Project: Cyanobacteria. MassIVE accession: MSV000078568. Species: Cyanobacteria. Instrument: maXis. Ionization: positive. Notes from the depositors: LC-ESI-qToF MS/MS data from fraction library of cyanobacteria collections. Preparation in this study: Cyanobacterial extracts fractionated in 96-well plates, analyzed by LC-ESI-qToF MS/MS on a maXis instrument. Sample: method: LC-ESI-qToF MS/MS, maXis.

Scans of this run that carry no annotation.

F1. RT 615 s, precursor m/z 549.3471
547.269 100
534.260 8
522.288 10
521.288 23
520.249 6
518.257 6
517.260 5
516.255 7
489.253 5
488.242 6
476.226 11
473.198 8
461.231 9
447.217 16
435.255 12
434.249 6
433.233 5
433.198 6

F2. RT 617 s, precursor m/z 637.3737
635.442 32
619.293 50
601.243 41
575.265 49
574.244 27
573.245 30
561.275 32
560.262 37
559.271 84
545.256 100
535.289 34
513.239 39
486.219 27
430.913 50
407.213 36
362.924 47
294.940 31
226.954 48

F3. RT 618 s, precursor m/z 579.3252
552.269 7
551.266 21
537.281 11
536.274 34
535.273 52
508.278 6
507.276 10
505.249 13
504.248 50
503.244 100
492.220 9
478.232 9
453.221 6
452.214 10
448.221 6
422.245 8
421.235 22
420.231 14

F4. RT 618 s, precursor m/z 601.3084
599.272 58
559.385 72
537.241 70
531.357 53
508.250 55
491.215 54
489.205 57
475.794 82
468.224 53
369.076 53
362.924 100
335.220 51
265.958 74
263.122 57
250.157 74
226.949 82
184.884 58
158.969 63

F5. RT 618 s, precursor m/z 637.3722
634.420 39
619.291 32
588.261 37
573.253 39
565.267 39
564.270 45
563.266 32
560.262 54
559.273 59
546.254 33
545.256 76
517.210 33
478.263 32
476.212 44
430.914 34
362.929 43
294.939 34
226.951 100

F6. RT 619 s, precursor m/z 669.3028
667.402 23
644.298 40
643.289 54
642.277 87
602.241 22
601.240 42
599.278 21
542.225 100
541.218 27
540.248 27
537.253 20
536.226 25
528.204 26
527.206 82
514.243 24
509.192 72
389.235 22
362.926 29

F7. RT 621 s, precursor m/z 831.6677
829.671 5
827.548 6
817.461 4
777.327 4
486.203 5
428.287 20
427.367 5
427.280 100
389.111 4
388.832 4
362.930 7
360.251 6
356.232 5
354.967 5
330.876 5
310.907 5
226.951 11
221.078 5

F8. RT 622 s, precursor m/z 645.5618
643.919 20
643.285 100
643.125 26
642.915 22
642.213 22
641.936 21
641.437 20
444.876 21
442.867 20
416.338 20
415.318 24
392.214 25
371.167 23
306.895 19
226.949 23
161.063 21
158.958 57
125.015 20

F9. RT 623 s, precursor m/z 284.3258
282.291 100
240.994 58
215.890 58
201.189 68
180.954 80
172.860 78
98.096 62

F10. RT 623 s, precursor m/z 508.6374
498.018 65
479.108 52
475.300 70
471.787 60
468.357 51
442.327 56
428.285 66
389.171 56
382.241 66
375.273 64
374.892 100
371.166 55
308.187 55
276.813 74
256.304 91
248.978 51
226.941 58
147.972 51

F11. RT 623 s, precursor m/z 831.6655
676.332 6
523.660 6
494.552 13
459.296 8
457.026 6
429.288 8
428.286 31
427.342 6
427.282 100
423.356 6
336.946 9
336.921 6
315.150 7
303.228 6
288.926 7
221.923 7
200.951 7
81.032 6

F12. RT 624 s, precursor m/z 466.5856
463.211 9
451.393 9
428.287 19
427.283 100
426.137 9
425.143 11
423.311 10
422.942 9
396.935 9
270.321 9
265.957 18
242.280 15
226.954 13
220.100 11
212.235 9
158.966 9
137.055 9
69.993 9

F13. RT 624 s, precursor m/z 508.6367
506.452 60
492.543 53
469.339 55
439.147 47
437.222 52
428.282 48
427.280 54
372.164 51
371.159 100
356.856 51
334.798 48
332.195 58
306.890 54
277.081 52
255.294 64
242.284 47
239.095 73
133.097 48

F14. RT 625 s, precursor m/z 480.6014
465.383 88
464.803 98
446.213 78
445.780 76
415.479 96
394.254 73
352.795 76
347.874 82
343.139 82
319.146 92
283.262 73
279.702 78
254.175 82
235.222 90
226.950 80
158.960 90
147.108 100
133.876 73

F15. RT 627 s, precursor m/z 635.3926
607.287 12
564.304 18
563.299 40
562.287 37
561.284 100
545.253 12
535.272 13
533.258 14
473.233 7
462.239 7
461.229 14
460.224 14
447.217 11
434.247 10
430.912 20
362.926 17
226.951 21
158.965 11

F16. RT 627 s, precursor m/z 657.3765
657.377 100
645.572 34
629.272 40
586.347 39
586.291 59
583.252 54
539.239 43
524.816 51
494.567 52
472.300 34
401.201 46
320.871 41
299.159 41
299.062 42
252.877 45
252.111 34
184.890 36
138.974 35

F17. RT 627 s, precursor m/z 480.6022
478.702 68
478.484 71
478.301 94
441.295 88
439.290 94
420.865 65
413.261 100
395.279 63
311.317 63
298.326 89
257.285 65
256.298 86
256.253 92
252.889 86
228.228 63
220.939 63
141.157 68
116.050 80

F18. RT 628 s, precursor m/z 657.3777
633.760 40
612.281 39
582.922 53
546.497 43
539.244 100
522.198 53
505.319 37
502.879 41
377.106 39
320.869 37
264.926 40
252.875 70
250.894 37
224.075 37
209.104 53
200.952 47
190.043 38
185.889 38

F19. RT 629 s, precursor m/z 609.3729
609.377 28
607.282 43
593.328 28
592.199 35
581.288 29
580.295 43
578.281 100
550.263 37
549.288 92
547.282 44
545.380 32
476.218 64
449.226 31
388.845 29
341.204 30
336.924 29
330.245 40
226.954 44

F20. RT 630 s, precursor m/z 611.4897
609.935 6
609.307 100
608.938 6
608.299 6
578.285 18
577.282 24
565.301 7
550.282 8
549.285 19
519.018 5
503.233 6
501.375 6
495.532 5
476.220 6
472.898 5
361.146 5
268.084 5
239.232 5

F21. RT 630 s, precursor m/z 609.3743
607.290 36
606.394 48
603.207 36
582.320 45
581.322 55
578.286 99
577.277 100
552.883 42
550.286 49
549.281 59
477.232 35
476.229 51
461.231 44
449.231 39
404.913 41
291.148 35
243.170 54
226.955 61

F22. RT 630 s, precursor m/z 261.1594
259.281 77
259.155 92
259.121 51
204.021 61
182.090 100
180.964 56
180.945 68
167.097 52

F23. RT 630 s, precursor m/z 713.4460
711.422 38
641.421 25
635.317 28
552.359 23
537.262 21
536.269 25
535.264 100
534.815 24
507.271 42
463.252 25
439.776 21
362.935 23
334.170 22
242.925 22
226.954 93
226.014 20
223.205 25
174.946 24

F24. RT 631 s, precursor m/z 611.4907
609.957 12
609.308 100
608.940 10
582.316 11
581.302 16
578.326 18
578.279 23
577.289 29
576.858 14
550.276 17
549.271 15
503.239 11
413.264 10
404.911 11
371.162 11
341.243 10
233.112 11
115.108 13

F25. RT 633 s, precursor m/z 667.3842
665.326 100
664.473 51
664.425 44
637.295 45
630.611 42
607.273 42
594.285 56
593.271 98
584.878 47
579.253 41
559.265 46
549.290 54
503.234 51
487.212 44
480.268 53
430.914 47
362.924 42
226.950 71

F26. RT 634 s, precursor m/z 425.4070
423.212 76
422.794 79
405.425 64
363.882 78
357.144 67
347.292 67
345.200 93
343.859 100
342.211 95
340.957 71
331.360 64
331.107 74
315.149 62
285.232 71
208.954 69
158.968 86
107.086 74

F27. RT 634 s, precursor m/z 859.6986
817.363 4
760.840 4
681.011 4
461.853 4
448.887 3
443.299 7
442.302 25
441.295 100
439.278 11
428.279 5
404.896 3
385.187 4
318.909 4
315.154 7
252.864 4
250.877 4
244.889 5
226.952 7

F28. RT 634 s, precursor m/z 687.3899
685.446 100
683.439 44
657.307 71
656.293 39
650.424 34
628.273 39
599.246 39
598.277 38
557.239 76
556.242 49
541.217 55
509.192 37
489.301 38
379.924 34
301.293 34
251.091 42
226.953 59
206.141 40

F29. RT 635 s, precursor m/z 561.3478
536.306 25
535.274 28
534.257 20
533.258 69
532.239 100
519.290 21
515.239 26
505.260 33
505.201 21
504.251 38
477.223 26
476.219 67
475.201 24
473.198 26
449.254 24
284.899 21
282.268 18
253.158 18

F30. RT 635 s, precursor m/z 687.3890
685.436 100
685.300 41
684.432 34
683.423 42
657.297 48
655.287 38
588.238 35
556.240 43
555.224 34
541.288 29
541.215 69
538.243 30
532.265 35
429.215 30
420.881 37
386.192 35
271.078 64
226.947 58
